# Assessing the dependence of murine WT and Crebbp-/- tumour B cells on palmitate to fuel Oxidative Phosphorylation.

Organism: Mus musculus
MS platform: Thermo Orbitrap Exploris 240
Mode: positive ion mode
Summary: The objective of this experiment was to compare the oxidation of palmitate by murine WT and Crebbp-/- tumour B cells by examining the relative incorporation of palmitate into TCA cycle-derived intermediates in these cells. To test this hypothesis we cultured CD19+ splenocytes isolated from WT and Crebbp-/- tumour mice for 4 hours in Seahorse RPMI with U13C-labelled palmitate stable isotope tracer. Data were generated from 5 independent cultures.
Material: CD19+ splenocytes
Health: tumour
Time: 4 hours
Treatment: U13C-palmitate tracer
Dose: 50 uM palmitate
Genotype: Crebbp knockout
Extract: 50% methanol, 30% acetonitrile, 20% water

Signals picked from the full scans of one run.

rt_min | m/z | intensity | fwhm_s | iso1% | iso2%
6.12 | 407.099 | 5.3e4 | 8 | - | -
6.13 | 116.074 | 4.6e5 | 9 | - | -
6.13 | 282.120 | 3.5e5 | 12 | 17 | -
6.13 | 194.048 | 2.0e5 | 13 | - | -
6.13 | 354.202 | 1.3e5 | 14 | - | -
6.15 | 611.185 | 1.4e5 | 15 | - | -
6.15 | 116.079 | 9.5e4 | 11 | - | -
6.15 | 547.132 | 5.8e4 | 7 | - | -
6.15 | 329.280 | 5.6e4 | 21 | - | -
6.15 | 179.064 | 5.3e4 | 80 | - | -
6.15 | 80.037 | 5.3e4 | 79 | - | -
6.16 | 163.116 | 1.8e5 | 6 | - | -
6.16 | 505.120 | 7.6e4 | 11 | - | -
6.16 | 226.995 | 5.9e4 | 7 | - | -
6.16 | 226.107 | 5.5e4 | 14 | - | -
6.18 | 503.124 | 1.4e5 | 10 | - | -
6.20 | 212.107 | 1.1e5 | 13 | - | -
6.20 | 474.144 | 9.0e4 | 6 | - | -
6.20 | 133.079 | 6.6e4 | 13 | - | -
6.20 | 349.994 | 5.3e4 | 11 | - | -
6.20 | 425.188 | 5.1e4 | 14 | - | -
6.21 | 164.143 | 5.1e5 | 72 | - | -
6.21 | 323.175 | 1.3e5 | 9 | - | -
6.21 | 645.127 | 7.8e4 | 9 | - | -
6.21 | 461.139 | 7.6e4 | 38 | - | -
6.21 | 227.200 | 6.2e4 | 14 | - | -
6.23 | 315.159 | 3.9e5 | 8 | 12 | -
6.23 | 182.084 | 1.5e5 | 4 | - | -
6.23 | 368.600 | 8.1e4 | 7 | - | -
6.23 | 212.079 | 6.9e4 | 20 | - | -
6.23 | 170.092 | 6.2e4 | 22 | - | -
6.23 | 869.155 | 5.9e4 | 9 | - | -
6.23 | 284.295 | 5.1e4 | 7 | - | -
6.24 | 90.091 | 8.6e5 | 391 | - | -
6.24 | 150.128 | 3.4e5 | 12 | - | -
6.24 | 292.036 | 2.9e5 | 13 | - | -
6.24 | 716.026 | 1.3e5 | 10 | - | -
6.24 | 722.017 | 8.3e4 | 30 | - | -
6.24 | 335.128 | 7.9e4 | 10 | - | -
6.26 | 146.081 | 3.9e5 | 9 | - | -
6.26 | 229.122 | 8.6e4 | 10 | - | -
6.26 | 343.006 | 8.4e4 | 8 | - | -
6.26 | 337.125 | 6.2e4 | 10 | - | -
6.27 | 718.023 | 1.5e5 | 13 | - | -
6.27 | 720.020 | 1.2e5 | 9 | - | -
6.27 | 294.033 | 8.6e4 | 16 | - | -
6.27 | 345.003 | 7.2e4 | 6 | - | -
6.29 | 212.101 | 5.1e5 | 39 | - | -
6.29 | 393.169 | 9.0e4 | 10 | - | -
6.30 | 85.076 | 7.9e5 | 6 | - | -
6.30 | 175.123 | 7.9e5 | 20 | - | -
6.30 | 118.086 | 7.5e5 | 12 | - | -
6.30 | 163.116 | 6.4e5 | 7 | - | -
6.30 | 103.087 | 6.2e5 | 6 | - | -
6.30 | 193.095 | 1.9e5 | 11 | - | -
6.30 | 98.071 | 1.9e5 | 4 | - | -
6.30 | 101.071 | 1.6e5 | 5 | - | -
6.32 | 165.055 | 4.9e5 | 5 | - | -
6.32 | 79.452 | 7.9e4 | 9 | - | -
6.33 | 112.087 | 8.7e5 | 14 | - | -
6.37 | 212.088 | 5.3e5 | 26 | - | -
6.37 | 212.080 | 1.1e5 | 6 | - | -
6.37 | 123.044 | 8.6e4 | 9 | - | -
6.37 | 79.674 | 6.4e4 | 8 | - | -
6.38 | 79.230 | 1.6e5 | 7 | - | -
6.38 | 79.008 | 1.3e5 | 8 | - | -
6.38 | 226.045 | 7.8e4 | 8 | - | -
6.38 | 147.044 | 7.5e4 | 9 | - | -
6.38 | 713.566 | 5.4e4 | 16 | - | -
6.40 | 165.055 | 7.1e5 | 6 | 10 | -
6.40 | 183.085 | 5.6e5 | 6 | 6 | -
6.40 | 333.169 | 2.8e5 | 9 | 13 | -
6.40 | 136.076 | 2.4e5 | 9 | - | -
6.41 | 557.053 | 5.1e4 | 21 | - | -
6.43 | 78.786 | 9.6e4 | 6 | - | -
6.44 | 177.043 | 8.4e5 | 9 | - | -
6.46 | 79.452 | 2.3e5 | 7 | - | -
6.46 | 162.108 | 2.1e5 | 11 | - | -
6.46 | 417.555 | 1.0e5 | 18 | - | -
6.47 | 179.041 | 1.0e6 | 10 | - | -
6.47 | 118.086 | 7.5e5 | 7 | - | -
6.47 | 786.165 | 1.1e5 | 10 | 35 | -
6.47 | 878.068 | 6.3e4 | 14 | - | -
6.49 | 162.117 | 4.0e5 | 10 | 20 | 83
6.49 | 608.059 | 1.4e5 | 20 | - | -
6.49 | 230.047 | 7.0e4 | 11 | - | -
6.49 | 610.056 | 6.3e4 | 9 | - | -
6.50 | 874.074 | 1.9e5 | 19 | 89 | 81
6.50 | 550.063 | 1.8e5 | 19 | - | -
6.50 | 656.070 | 1.7e5 | 10 | - | -
6.50 | 723.053 | 1.3e5 | 11 | - | -
6.50 | 311.549 | 1.0e5 | 10 | - | -
6.52 | 287.044 | 6.5e5 | 13 | - | -
6.52 | 122.097 | 4.9e5 | 193 | - | -
6.52 | 186.124 | 4.9e5 | 10 | - | -
6.52 | 103.039 | 4.3e5 | 10 | - | -
6.52 | 553.059 | 3.7e5 | 19 | - | -
6.52 | 605.063 | 2.4e5 | 19 | - | -
6.52 | 873.076 | 1.5e5 | 19 | - | -
6.52 | 339.048 | 1.5e5 | 13 | - | -
6.52 | 102.091 | 1.3e5 | 14 | - | -
6.52 | 366.549 | 5.9e4 | 12 | - | -
6.54 | 446.054 | 6.8e5 | 11 | 32 | 42
6.54 | 198.089 | 3.1e5 | 8 | - | -
6.54 | 551.062 | 2.6e5 | 19 | - | -
6.54 | 497.060 | 2.1e5 | 10 | - | -
6.54 | 606.062 | 2.0e5 | 11 | - | -
6.54 | 418.554 | 1.9e5 | 13 | - | -
6.54 | 501.054 | 1.7e5 | 12 | - | -
6.54 | 420.551 | 1.4e5 | 10 | - | -
6.54 | 450.048 | 1.4e5 | 11 | - | -
6.54 | 604.065 | 1.2e5 | 11 | - | -
6.54 | 395.048 | 1.1e5 | 13 | - | -
6.54 | 389.056 | 9.9e4 | 8 | - | -
6.54 | 471.557 | 8.2e4 | 16 | - | -
6.54 | 118.123 | 8.2e4 | 11 | - | -
6.54 | 421.549 | 8.1e4 | 7 | - | -
6.54 | 364.552 | 7.3e4 | 16 | - | -
6.54 | 416.556 | 6.8e4 | 12 | - | -
6.54 | 182.190 | 6.3e4 | 39 | - | -
6.54 | 470.558 | 5.9e4 | 14 | - | -
6.54 | 505.049 | 5.8e4 | 8 | - | -
6.54 | 611.055 | 5.8e4 | 10 | - | -
6.55 | 336.053 | 1.0e6 | 12 | - | -
6.55 | 342.044 | 6.4e5 | 12 | - | -
6.55 | 721.056 | 5.6e5 | 10 | 7 | -
6.55 | 444.057 | 5.5e5 | 9 | - | -
6.55 | 181.038 | 4.2e5 | 12 | - | -
6.55 | 79.008 | 3.7e5 | 11 | - | -
6.55 | 499.057 | 2.9e5 | 11 | - | -
6.55 | 607.060 | 2.5e5 | 12 | - | -
6.55 | 419.552 | 2.0e5 | 10 | - | -
6.55 | 79.674 | 1.8e5 | 11 | - | -
6.55 | 393.051 | 1.7e5 | 13 | - | -
6.55 | 78.786 | 1.7e5 | 9 | - | -
6.55 | 442.060 | 1.7e5 | 9 | 47 | -
6.55 | 603.066 | 1.3e5 | 10 | - | -
6.55 | 503.051 | 1.2e5 | 14 | - | -
6.55 | 664.058 | 9.2e4 | 8 | - | -
6.55 | 495.063 | 8.2e4 | 9 | - | -
6.55 | 472.555 | 7.5e4 | 20 | - | -
6.55 | 162.083 | 6.3e4 | 12 | - | -
6.57 | 285.047 | 1.1e6 | 12 | - | -
6.57 | 707.076 | 8.3e5 | 12 | 8 | -
6.57 | 283.050 | 6.4e5 | 12 | - | -
6.57 | 79.230 | 4.3e5 | 11 | - | -
6.57 | 150.128 | 3.8e5 | 110 | - | -
6.57 | 79.452 | 3.6e5 | 7 | - | -
6.57 | 554.057 | 3.4e5 | 17 | 54 | 43
6.57 | 445.055 | 2.7e5 | 13 | - | -
6.57 | 162.118 | 2.3e5 | 9 | - | -
6.57 | 658.067 | 2.2e5 | 10 | 14 | 108
6.57 | 391.054 | 2.2e5 | 11 | - | -
6.57 | 289.041 | 2.1e5 | 11 | - | -
6.57 | 662.061 | 2.0e5 | 11 | - | -
6.57 | 609.057 | 1.7e5 | 12 | - | -
6.57 | 344.042 | 1.7e5 | 11 | - | -
6.57 | 871.079 | 1.4e5 | 9 | - | -
6.57 | 312.547 | 1.2e5 | 6 | - | -
6.57 | 337.051 | 1.0e5 | 16 | - | -
6.57 | 341.045 | 7.0e4 | 19 | - | -
6.57 | 79.896 | 6.9e4 | 11 | - | -
6.57 | 473.554 | 6.5e4 | 15 | - | -
6.57 | 394.046 | 6.3e4 | 52 | - | -
6.57 | 549.065 | 6.1e4 | 11 | - | -
6.57 | 234.041 | 5.9e4 | 10 | - | -
6.57 | 715.024 | 5.4e4 | 9 | - | -
6.58 | 552.060 | 4.0e5 | 19 | - | -
6.58 | 872.077 | 1.3e5 | 18 | - | -
6.58 | 232.044 | 8.7e4 | 10 | - | -
6.58 | 870.080 | 6.5e4 | 7 | - | -
6.58 | 365.550 | 6.4e4 | 19 | - | -
6.58 | 161.130 | 6.3e4 | 7 | - | -
6.58 | 310.550 | 5.8e4 | 8 | - | -
6.58 | 553.558 | 5.5e4 | 23 | - | -
6.60 | 213.016 | 1.8e5 | 6 | - | -
6.61 | 146.118 | 1.1e6 | 7 | 9 | -
6.61 | 186.124 | 4.8e5 | 6 | - | -
6.61 | 119.070 | 6.2e4 | 29 | - | -
6.63 | 212.089 | 4.8e5 | 34 | - | -
6.63 | 166.053 | 4.7e5 | 7 | - | -
6.63 | 101.060 | 1.9e5 | 11 | - | -
6.64 | 193.095 | 1.3e5 | 7 | - | -
6.64 | 229.122 | 8.2e4 | 7 | - | -
6.64 | 337.125 | 6.3e4 | 7 | - | -
6.64 | 286.201 | 5.3e4 | 97 | - | -
6.66 | 716.026 | 1.3e5 | 7 | - | -
6.66 | 714.029 | 9.6e4 | 4 | - | -
6.66 | 156.984 | 7.9e4 | 15 | - | -
6.66 | 201.087 | 6.2e4 | 7 | - | -
6.67 | 720.020 | 1.8e5 | 7 | - | -
6.67 | 401.248 | 1.7e5 | 53 | - | -
6.69 | 118.086 | 8.3e5 | 12 | - | -
6.69 | 333.169 | 3.8e5 | 22 | 15 | -
6.69 | 323.175 | 1.4e5 | 6 | - | -
6.69 | 349.994 | 8.2e4 | 8 | - | -
6.69 | 351.991 | 7.3e4 | 10 | - | -
6.69 | 419.316 | 6.9e4 | 7 | - | -
6.69 | 149.023 | 5.5e4 | 94 | - | -
6.69 | 377.141 | 5.5e4 | 6 | - | -
